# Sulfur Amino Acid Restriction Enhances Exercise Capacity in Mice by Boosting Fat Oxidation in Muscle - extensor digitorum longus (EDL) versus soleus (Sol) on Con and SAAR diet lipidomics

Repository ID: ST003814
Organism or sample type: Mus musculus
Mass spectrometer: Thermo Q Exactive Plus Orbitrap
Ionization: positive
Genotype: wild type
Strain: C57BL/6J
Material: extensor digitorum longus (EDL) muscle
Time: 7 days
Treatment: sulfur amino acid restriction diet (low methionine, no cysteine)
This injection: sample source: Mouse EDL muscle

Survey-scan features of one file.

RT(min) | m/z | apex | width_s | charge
5.66 | 533.258 | 3.0e4 | 14 | -
5.66 | 403.289 | 2.3e4 | 9 | -
5.69 | 318.264 | 1.1e5 | 32 | -
5.71 | 364.197 | 5.4e4 | 14 | -
5.74 | 295.957 | 2.1e4 | 12 | -
5.76 | 270.149 | 3.5e4 | 9 | -
5.79 | 452.322 | 2.1e4 | 9 | -
5.81 | 309.131 | 2.1e4 | 9 | -
5.84 | 317.175 | 3.1e4 | 11 | -
5.84 | 494.261 | 2.6e4 | 20 | -
5.89 | 510.292 | 3.4e5 | 29 | 1
5.89 | 581.374 | 2.4e4 | 9 | -
5.92 | 261.110 | 1.8e5 | 14 | -
5.92 | 584.329 | 1.6e5 | 47 | 1
5.92 | 295.115 | 3.0e4 | 25 | -
5.94 | 510.328 | 8.5e4 | 29 | -
5.94 | 470.225 | 2.9e4 | 17 | -
5.94 | 448.327 | 2.4e4 | 8 | -
5.94 | 491.342 | 2.4e4 | 17 | -
5.97 | 417.268 | 2.5e4 | 9 | -
5.99 | 482.297 | 3.8e4 | 25 | -
6.02 | 518.333 | 3.0e5 | 63 | 1
6.02 | 464.286 | 2.6e5 | 56 | 1
6.02 | 454.265 | 3.7e4 | 26 | -
6.02 | 369.189 | 3.3e4 | 34 | -
6.02 | 527.247 | 3.3e4 | 30 | -
6.02 | 539.327 | 3.3e4 | 18 | -
6.02 | 545.258 | 3.1e4 | 15 | -
6.02 | 385.184 | 2.9e4 | 32 | -
6.02 | 450.234 | 2.7e4 | 25 | -
6.04 | 441.210 | 1.1e5 | 47 | -
6.04 | 596.329 | 7.7e4 | 50 | -
6.04 | 670.365 | 3.9e4 | 39 | -
6.04 | 321.206 | 3.1e4 | 12 | -
6.07 | 400.181 | 5.0e4 | 27 | -
6.07 | 356.280 | 3.3e4 | 29 | -
6.07 | 561.252 | 3.2e4 | 9 | -
6.09 | 626.375 | 1.2e5 | 19 | 1
6.09 | 672.381 | 6.0e4 | 26 | -
6.09 | 473.331 | 3.2e4 | 14 | -
